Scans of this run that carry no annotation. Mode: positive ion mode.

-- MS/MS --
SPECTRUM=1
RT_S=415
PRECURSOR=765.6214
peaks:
<184.073, 1886>; <361.275, 1109>; <362.279, 1152>
<378.278, 3730>; <379.281, 2897>; <387.289, 7345>
<388.293, 10000>; <405.295, 939>; <580.536, 7447>
<624.542, 5977>

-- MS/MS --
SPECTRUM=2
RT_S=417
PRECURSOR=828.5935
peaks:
<184.072, 4147>; <604.539, 4745>; <627.538, 707>
<628.543, 1257>; <629.544, 3158>; <643.568, 5845>
<687.593, 5965>; <768.587, 1535>; <769.559, 1362>
<770.602, 10000>

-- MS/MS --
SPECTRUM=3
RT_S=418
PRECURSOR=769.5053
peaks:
<341.305, 836>; <342.309, 796>; <627.535, 1248>
<628.537, 10000>; <710.517, 242>

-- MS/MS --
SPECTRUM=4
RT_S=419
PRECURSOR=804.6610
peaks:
<184.073, 1252>; <605.549, 238>; <619.566, 492>
<663.573, 311>; <746.606, 10000>

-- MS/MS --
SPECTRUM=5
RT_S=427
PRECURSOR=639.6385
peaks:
<88.113, 3774>; <264.264, 605>; <510.188, 1134>
<524.469, 474>; <534.527, 2502>; <552.543, 1005>
<622.309, 3997>; <622.407, 1619>; <623.312, 386>
<639.639, 10000>

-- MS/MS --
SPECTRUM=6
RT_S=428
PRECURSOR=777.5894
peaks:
<307.300, 389>; <385.274, 8379>; <386.278, 10000>
<392.293, 5286>; <393.297, 4433>; <508.284, 530>
<509.287, 869>; <635.543, 357>; <636.544, 4825>
<759.546, 872>

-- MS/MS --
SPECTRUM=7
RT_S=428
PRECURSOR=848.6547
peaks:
<184.074, 1550>; <185.077, 141>; <789.614, 784>
<790.625, 5591>; <848.657, 10000>

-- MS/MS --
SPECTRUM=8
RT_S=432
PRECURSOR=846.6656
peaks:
<184.073, 1032>; <788.616, 10000>; <846.667, 2512>

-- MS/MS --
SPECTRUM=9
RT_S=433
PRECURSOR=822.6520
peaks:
<184.073, 1388>; <625.526, 63>; <681.581, 1484>
<811.666, 51>; <822.646, 10000>

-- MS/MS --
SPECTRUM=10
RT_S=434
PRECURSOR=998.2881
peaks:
<281.051, 1346>; <341.019, 1294>; <355.070, 3450>
<371.102, 4214>; <429.089, 3245>; <445.121, 2961>
<503.108, 1742>; <519.138, 662>; <963.253, 2605>
<998.287, 10000>

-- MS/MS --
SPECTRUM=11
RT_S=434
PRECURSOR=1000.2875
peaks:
<355.071, 1801>; <357.069, 991>; <371.102, 1997>
<372.103, 1005>; <373.100, 1107>; <429.090, 1311>
<431.087, 1030>; <445.120, 1136>; <965.251, 2355>
<1000.287, 10000>

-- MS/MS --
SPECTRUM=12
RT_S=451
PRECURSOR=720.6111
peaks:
<184.073, 1504>; <287.235, 733>; <329.329, 816>
<361.275, 1009>; <387.288, 558>; <392.297, 601>
<579.532, 7184>; <605.551, 683>; <685.576, 10000>
<703.580, 971>

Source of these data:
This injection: run type: pooled QC; method: QTOF positive mode
Data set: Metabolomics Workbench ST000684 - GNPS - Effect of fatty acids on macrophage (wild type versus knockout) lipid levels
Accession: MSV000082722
